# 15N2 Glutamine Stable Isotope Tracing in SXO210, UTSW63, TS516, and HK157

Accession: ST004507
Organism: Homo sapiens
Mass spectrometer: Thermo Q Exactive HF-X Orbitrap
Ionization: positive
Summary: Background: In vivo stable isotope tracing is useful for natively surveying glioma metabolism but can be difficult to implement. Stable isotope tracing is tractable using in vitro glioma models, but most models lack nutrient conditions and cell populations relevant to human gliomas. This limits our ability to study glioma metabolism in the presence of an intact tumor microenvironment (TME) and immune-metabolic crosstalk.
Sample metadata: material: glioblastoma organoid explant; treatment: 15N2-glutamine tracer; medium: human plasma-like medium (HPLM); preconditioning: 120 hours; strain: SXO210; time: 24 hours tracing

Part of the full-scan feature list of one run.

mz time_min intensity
244.932 10.40 4.5e4
144.927 10.42 3.8e5
129.102 10.42 5.6e4
85.041 10.42 5.1e4
374.903 10.42 4.9e4
160.901 10.44 1.7e5
160.097 10.44 6.2e4
241.154 10.44 4.3e4
128.953 10.46 3.6e5
122.107 10.46 1.1e5
332.047 10.46 5.2e4
123.079 10.48 5.7e4
156.073 10.48 4.8e4
238.128 10.48 4.4e4
106.086 10.50 1.5e6
194.117 10.50 3.3e5
122.056 10.50 1.4e5
200.058 10.50 1.3e5
231.023 10.50 1.1e5
267.062 10.50 6.9e4
122.089 10.50 6.8e4
165.113 10.50 5.7e4
96.922 10.50 4.8e4
187.107 10.50 4.6e4
212.099 10.52 3.0e5
225.201 10.52 1.3e5
118.065 10.52 5.9e4
98.071 10.52 5.1e4
212.100 10.53 2.6e5
119.126 10.53 6.1e4
327.079 10.53 5.1e4
142.086 10.53 4.8e4
203.150 10.55 1.2e6
122.079 10.55 2.7e5
156.081 10.55 8.8e4
130.159 10.55 7.7e4
194.084 10.55 7.0e4
199.999 10.55 6.0e4
156.113 10.55 5.1e4
141.066 10.55 4.8e4
98.984 10.55 4.8e4
190.011 10.57 5.9e4
198.185 10.57 4.7e4
165.066 10.57 4.3e4
285.069 10.59 9.7e4
305.097 10.59 7.9e4
151.096 10.59 5.3e4
297.099 10.59 4.4e4
309.088 10.61 1.5e5
147.076 10.61 1.2e5
202.180 10.61 1.0e5
137.067 10.61 9.9e4
204.153 10.61 7.8e4
85.041 10.61 7.5e4
310.086 10.61 7.0e4
300.843 10.61 6.6e4
388.253 10.61 5.4e4
132.065 10.63 3.9e5
278.861 10.63 3.5e5
262.887 10.63 2.5e5
164.920 10.63 2.2e5
235.092 10.63 1.6e5
196.868 10.63 1.5e5
100.076 10.63 1.1e5
183.965 10.63 9.0e4
114.055 10.63 8.3e4
156.981 10.63 6.2e4
208.118 10.63 4.7e4
450.993 10.63 4.7e4
263.087 10.65 6.6e5
160.060 10.65 6.4e5
142.938 10.65 6.2e5
158.912 10.65 3.6e5
180.894 10.65 2.2e5
130.050 10.65 1.9e5
294.835 10.65 1.3e5
403.182 10.65 8.7e4
382.836 10.65 7.4e4
429.011 10.65 6.4e4
213.094 10.65 5.6e4
73.273 10.65 4.7e4
180.086 10.67 1.4e5
309.094 10.67 1.2e5
177.087 10.67 1.2e5
174.886 10.67 1.1e5
430.090 10.67 1.0e5
398.810 10.67 9.2e4
139.050 10.67 7.8e4
111.092 10.67 7.2e4
118.065 10.67 6.3e4
301.042 10.67 6.2e4
316.083 10.69 5.2e5
331.053 10.69 4.0e5
313.064 10.69 1.4e5
118.110 10.69 7.5e4
300.469 10.69 5.2e4
235.913 10.69 4.9e4
329.037 10.71 1.2e5
225.201 10.75 1.5e5
291.081 10.75 1.1e5
